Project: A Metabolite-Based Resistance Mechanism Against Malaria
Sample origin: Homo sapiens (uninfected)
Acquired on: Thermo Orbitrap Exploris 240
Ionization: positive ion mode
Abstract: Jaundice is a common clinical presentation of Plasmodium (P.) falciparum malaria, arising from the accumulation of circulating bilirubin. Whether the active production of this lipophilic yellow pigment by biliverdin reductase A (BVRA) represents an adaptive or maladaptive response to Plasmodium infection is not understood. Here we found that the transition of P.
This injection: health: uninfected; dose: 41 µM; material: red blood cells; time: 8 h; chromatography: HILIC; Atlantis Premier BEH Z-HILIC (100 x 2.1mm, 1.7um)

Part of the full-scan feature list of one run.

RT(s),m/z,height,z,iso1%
187,285.099,2.4e5,1,18
187,247.152,3.1e5,1,14
187,248.141,2.8e5,-,-
187,144.982,1.3e5,-,-
188,201.138,3.3e5,-,-
188,285.120,1.1e5,1,18
188,261.123,9.7e4,-,-
188,301.094,7.7e4,-,-
190,184.985,2.2e5,-,-
190,240.102,1.1e5,1,19
191,171.149,3.2e5,-,-
191,360.202,1.0e5,-,-
191,174.149,8.4e4,-,-
193,218.125,6.4e4,-,-
194,61.048,1.7e5,-,-
197,219.136,1.6e5,-,-
197,84.081,1.6e5,-,-
200,69.045,8.7e4,-,-
200,61.084,7.3e4,-,-
200,85.028,6.2e4,-,-
200,218.132,3.5e5,-,-
201,60.081,3.7e5,-,-
201,185.128,1.1e5,-,-
202,195.122,4.6e5,-,-
204,111.091,2.6e5,-,-
204,194.117,1.8e5,-,-
205,218.144,5.3e5,-,-
205,218.147,2.2e5,-,-
205,218.149,9.2e4,-,-
205,374.301,7.5e4,-,-
206,148.114,1.5e5,-,-
208,708.510,1.1e5,1,50
209,224.164,7.9e4,-,-
211,148.114,5.2e5,-,-
214,279.133,8.3e4,-,-
214,198.106,6.6e4,-,-
220,60.081,8.7e4,-,-
223,147.117,1.8e5,-,-
223,276.101,1.1e5,-,-
223,207.206,9.2e4,-,-
224,76.039,3.1e5,-,-
224,243.183,8.7e4,-,-
224,90.055,1.3e5,-,-
224,60.081,7.4e4,-,-
226,104.121,1.4e5,-,-
226,104.101,9.8e4,-,-
227,186.148,2.7e5,-,-
228,130.097,1.0e5,-,-
232,240.180,8.7e4,-,-
233,214.143,1.4e5,1,19
233,708.510,8.0e4,-,-
235,237.046,1.1e5,-,-
236,194.117,1.8e5,-,-
237,171.149,2.7e5,-,-
238,160.128,8.7e4,-,-
238,198.149,8.6e4,-,-
239,292.096,7.2e4,-,-
241,61.048,1.5e5,-,-
242,206.121,1.2e5,1,12
243,75.055,6.4e4,-,-
245,281.149,1.1e5,-,-
246,90.055,1.4e5,-,-
248,273.138,1.5e5,-,-
249,287.154,7.7e4,-,-
250,194.117,2.1e5,-,-
250,152.118,9.2e4,-,-
250,651.144,7.2e4,-,-
250,291.070,2.1e5,1,12
250,144.982,1.6e5,-,-
251,374.301,2.4e5,1,21
251,375.321,1.8e5,1,25
251,388.316,6.4e4,-,-
251,123.941,6.2e4,-,-
252,137.046,4.5e5,1,7
252,118.086,2.9e5,-,-
252,393.338,1.0e5,1,21
252,160.129,9.7e4,-,-
252,313.125,9.4e4,-,-
252,162.137,7.8e4,-,-
253,269.088,4.3e5,-,-
253,172.133,2.2e5,-,-
253,132.102,1.9e5,-,-
253,307.043,1.7e5,-,-
253,201.975,9.8e4,-,-
253,259.123,6.8e4,-,-
254,160.129,1.1e5,-,-
255,101.059,2.2e5,-,-
255,174.148,6.9e4,-,-
256,160.137,1.3e5,-,-
256,161.130,6.6e4,-,-
258,76.077,1.1e5,-,-
261,160.136,9.4e4,-,-
261,76.077,7.5e4,-,-
264,194.117,2.0e5,-,-
265,76.039,2.8e5,-,-
268,205.126,4.2e5,-,-
268,166.086,3.9e5,-,-
268,118.086,2.8e5,-,-
269,365.127,1.5e5,-,-
269,184.108,8.9e4,-,-
271,104.107,4.4e5,-,-
271,118.086,3.0e5,-,-
272,195.122,4.6e5,-,-
273,260.124,1.2e5,1,12
274,130.159,2.4e5,-,-
275,76.039,2.6e5,-,-
276,151.096,6.6e4,-,-
277,111.091,2.8e5,-,-
277,707.490,9.4e4,-,-
278,205.120,8.9e4,-,-
280,188.128,1.3e5,-,-
281,171.103,1.5e5,-,-
281,284.046,9.2e4,-,-
282,246.090,6.5e5,-,-
282,200.128,1.9e5,-,-
282,268.072,7.9e4,-,-
283,205.120,1.6e5,-,-
284,152.056,3.6e5,-,-
284,171.149,2.9e5,-,-
285,247.094,6.8e4,-,-
286,174.038,3.9e5,1,8
286,166.081,1.2e5,-,-
286,200.128,3.1e5,-,-
286,205.120,2.3e5,-,-
286,184.144,6.2e4,-,-
287,172.110,8.4e4,-,-
288,204.114,2.9e5,-,-
289,172.133,3.4e5,-,-
289,192.011,1.1e5,-,-
290,79.021,5.0e5,-,-
290,200.128,4.2e5,-,-
290,171.103,3.5e5,-,-
291,174.038,5.8e5,-,-
291,137.071,3.7e5,1,11
291,281.149,3.5e5,1,14
291,558.201,7.8e4,-,-
291,542.206,6.8e4,-,-
292,60.044,5.8e5,-,-
292,302.116,3.9e5,1,18
292,83.060,2.8e5,-,-
292,495.342,1.1e5,-,-
292,61.048,1.0e5,-,-
292,210.050,8.4e4,-,-
292,268.011,8.3e4,-,-
292,205.132,7.7e4,-,-
293,781.254,3.4e5,1,50
293,90.055,1.7e5,-,-
293,787.274,1.6e5,1,43
293,224.128,1.4e5,-,-
294,196.094,1.6e5,-,-
294,167.083,1.0e5,-,-
294,155.080,8.8e4,-,-
294,131.049,8.4e4,-,-
295,205.120,5.3e5,-,-
295,132.098,2.1e5,-,-
295,166.081,2.1e5,-,-
295,336.170,1.1e5,-,-
296,149.059,1.8e5,-,-
296,133.099,8.8e4,-,-
297,204.113,5.1e5,-,-
298,79.021,4.5e5,-,-
299,260.106,6.7e4,-,-
299,353.100,6.2e4,-,-
299,85.028,3.3e5,-,-
299,145.049,2.2e5,-,-
299,680.479,1.2e5,-,-
299,182.129,9.1e4,-,-
299,80.049,7.9e4,-,-
300,158.117,4.0e5,-,-
300,120.102,1.1e5,-,-
301,204.132,4.3e5,-,-
301,243.170,1.1e5,-,-
302,162.112,9.4e4,-,-
303,133.108,9.8e4,-,-
303,102.091,8.6e4,-,-
304,123.055,2.1e5,-,-
304,85.028,1.6e5,-,-
304,275.053,9.5e4,-,-
304,794.546,8.7e4,-,-
304,159.121,7.8e4,-,-
304,319.222,7.3e4,-,-
305,204.134,3.4e5,-,-
305,85.027,1.2e5,-,-
305,132.094,8.2e4,-,-
305,700.136,7.1e4,-,-
306,60.044,5.0e5,-,-
306,461.358,2.1e5,1,30
306,204.158,7.9e4,-,-
307,747.270,4.9e5,1,59
307,134.106,2.4e5,-,-
307,407.238,2.3e5,1,18
307,204.105,2.2e5,-,-
307,204.140,1.8e5,-,-
307,168.069,1.5e5,-,-
307,139.123,1.0e5,-,-
307,754.287,7.9e4,-,-
307,447.202,7.2e4,-,-
308,319.116,1.0e5,-,-
308,341.097,7.8e4,-,-
308,132.108,7.7e4,-,-
308,204.097,6.6e4,-,-
308,181.988,6.1e4,-,-
309,138.115,3.2e5,-,-
309,234.027,8.5e4,-,-
310,60.044,3.8e5,-,-
310,85.028,2.8e5,-,-
310,204.149,9.4e4,-,-
310,198.160,6.8e4,-,-
311,133.099,1.7e5,-,-
311,204.142,1.4e5,-,-
311,204.102,1.3e5,-,-
311,307.043,8.9e4,-,-
311,212.106,8.2e4,-,-
311,173.128,7.8e4,-,-
311,76.039,3.2e5,-,-
311,114.066,2.6e5,-,-
311,397.153,1.0e5,-,-
311,383.138,7.9e4,-,-
311,156.113,6.7e4,-,-
312,263.168,4.7e5,1,9
312,204.162,1.8e5,-,-
312,619.163,1.2e5,1,52
312,146.980,8.1e4,-,-
312,204.146,6.7e4,-,-
312,244.190,6.3e4,-,-
313,204.079,9.0e4,-,-
313,160.096,7.0e4,-,-
314,204.136,2.1e5,-,-
315,368.219,8.3e4,-,-
316,206.129,4.9e5,-,-
316,242.079,1.0e5,-,-
316,226.105,8.6e4,-,-
317,192.123,5.9e5,1,9
317,184.985,2.5e5,-,-
317,144.982,1.5e5,-,-
318,60.044,3.6e5,-,-
318,202.144,3.1e5,1,10
318,707.490,8.1e4,1,61
319,111.091,3.1e5,1,11
319,100.112,1.2e5,-,-
319,336.169,8.1e4,-,-
320,142.086,1.2e5,-,-
320,374.301,1.1e5,1,33
321,159.149,8.3e4,-,-
323,260.106,1.3e5,-,-
324,122.071,9.6e4,-,-
325,176.128,5.3e5,-,-
325,188.139,4.0e5,-,-
325,76.039,2.8e5,-,-
325,330.088,1.2e5,-,-
325,217.154,6.3e4,-,-
326,60.044,3.1e5,-,-
326,347.217,1.4e5,1,24
326,132.097,8.7e4,-,-
327,243.279,7.7e4,-,-
328,144.077,8.0e4,-,-
328,183.061,7.4e4,-,-
328,754.287,6.4e4,1,31
328,309.118,6.1e4,-,-
329,79.021,2.7e5,-,-
329,219.170,7.7e4,-,-
330,144.097,5.9e5,-,-
330,260.124,1.7e5,-,-
331,144.096,3.3e5,-,-
331,133.099,1.5e5,-,-
333,747.270,3.3e5,1,51
334,132.098,3.1e5,-,-
334,79.021,2.8e5,-,-
334,138.116,2.4e5,-,-
334,69.070,1.7e5,-,-
335,133.099,1.9e5,-,-
335,144.092,8.8e4,-,-
336,76.039,2.8e5,-,-
336,319.116,1.1e5,-,-
336,84.081,8.3e4,-,-
336,116.082,8.3e4,-,-
336,259.176,7.4e4,-,-
336,173.128,6.1e4,-,-
337,309.178,1.9e5,1,17
337,69.070,1.8e5,-,-
337,234.027,1.0e5,-,-
338,144.107,4.1e5,-,-
338,132.106,1.6e5,-,-
338,319.222,1.4e5,-,-
338,175.086,9.9e4,-,-
338,794.546,6.3e4,-,-
339,130.086,4.3e5,1,10
339,325.152,1.3e5,-,-
339,447.202,7.5e4,-,-
340,408.206,3.0e5,1,25
340,76.039,2.5e5,-,-
340,314.057,8.3e4,-,-
340,204.086,7.5e4,-,-
340,244.079,7.4e4,-,-
340,317.089,6.2e4,-,-
341,279.133,4.8e5,1,14
341,274.122,1.5e5,-,-
341,759.270,1.4e5,1,47
341,84.080,1.2e5,-,-
341,260.053,9.5e4,-,-
342,166.084,4.0e5,-,-
342,144.090,1.5e5,-,-
342,144.118,9.7e4,-,-
342,144.114,7.6e4,-,-
343,144.108,2.5e5,-,-
343,144.086,7.8e4,-,-
343,275.196,6.4e4,-,-
344,194.117,2.4e5,-,-
345,188.070,4.7e5,-,-
345,195.122,3.4e5,1,16
345,277.104,1.6e5,-,-
345,196.133,6.9e4,-,-
346,329.207,3.4e5,1,19
346,176.123,8.0e4,-,-
347,145.099,2.4e5,-,-
347,144.079,8.4e4,-,-
348,162.123,2.1e5,-,-
348,178.086,1.0e5,-,-
348,156.042,3.0e5,-,-
348,190.143,1.3e5,-,-
350,176.132,7.9e4,-,-
351,79.021,2.1e5,-,-
352,261.180,4.8e5,1,13
352,195.122,3.4e5,-,-
352,293.207,7.5e4,-,-
353,226.143,1.4e5,1,17
353,76.076,8.1e4,-,-
355,179.004,4.2e5,-,-
355,164.128,1.1e5,-,-
356,145.105,3.9e5,-,-
356,118.068,1.4e5,-,-
357,195.122,3.2e5,-,-
360,118.068,1.5e5,-,-
361,140.068,2.8e5,-,-
361,508.002,8.6e4,-,-
361,119.083,4.9e5,-,-
361,346.233,3.0e5,1,20
361,273.121,2.9e5,1,17
361,177.142,2.1e5,-,-
361,229.147,6.5e4,-,-
361,733.254,6.4e4,-,-
362,257.147,3.5e5,1,15
363,118.090,4.0e5,-,-
363,118.092,1.5e5,-,-
363,118.074,9.6e4,-,-
363,118.120,8.1e4,-,-
364,118.091,2.1e5,-,-
364,118.104,1.6e5,-,-
364,118.095,9.8e4,-,-
364,158.040,9.2e4,-,-
364,296.083,6.8e4,-,-
365,185.136,3.8e5,1,9
365,358.233,2.6e5,-,-
365,118.077,9.5e4,-,-
366,184.090,2.9e5,1,9
366,118.094,9.2e4,-,-
368,150.112,4.1e5,-,-
368,184.985,2.4e5,-,-
368,305.207,2.4e5,1,17
368,188.122,1.3e5,-,-
369,195.122,3.6e5,-,-
369,171.149,2.6e5,-,-
369,190.107,8.7e4,-,-
370,177.134,3.1e5,1,9
370,241.145,8.3e4,-,-
370,218.138,6.2e4,-,-
372,193.020,2.9e5,-,-
373,241.148,9.0e4,-,-
373,160.097,7.3e4,-,-
373,421.093,7.2e4,-,-
373,192.123,4.3e5,-,-
373,188.135,7.8e4,-,-
373,226.084,6.7e4,-,-
374,190.143,4.5e5,1,11
374,170.117,3.9e5,1,11
374,278.116,2.2e5,-,-
374,146.165,2.1e5,-,-
374,208.100,1.5e5,-,-
374,174.112,1.2e5,-,-
374,162.076,1.1e5,-,-
374,158.068,1.1e5,-,-
374,254.175,7.9e4,-,-
374,109.063,7.6e4,-,-
374,707.490,6.2e4,-,-
375,119.089,6.2e5,-,-
375,133.032,3.6e5,1,6
375,203.223,2.5e5,1,15
375,258.127,1.9e5,1,10
375,104.053,1.6e5,-,-
375,138.048,1.5e5,-,-
375,155.069,1.1e5,-,-
375,60.055,9.4e4,-,-
375,322.154,6.0e4,-,-
376,177.125,8.4e4,-,-
377,88.075,2.3e5,-,-
377,276.155,2.1e5,-,-
377,72.081,1.6e5,-,-
377,218.094,7.7e4,-,-
377,145.133,7.0e4,-,-
378,202.143,1.7e5,1,12
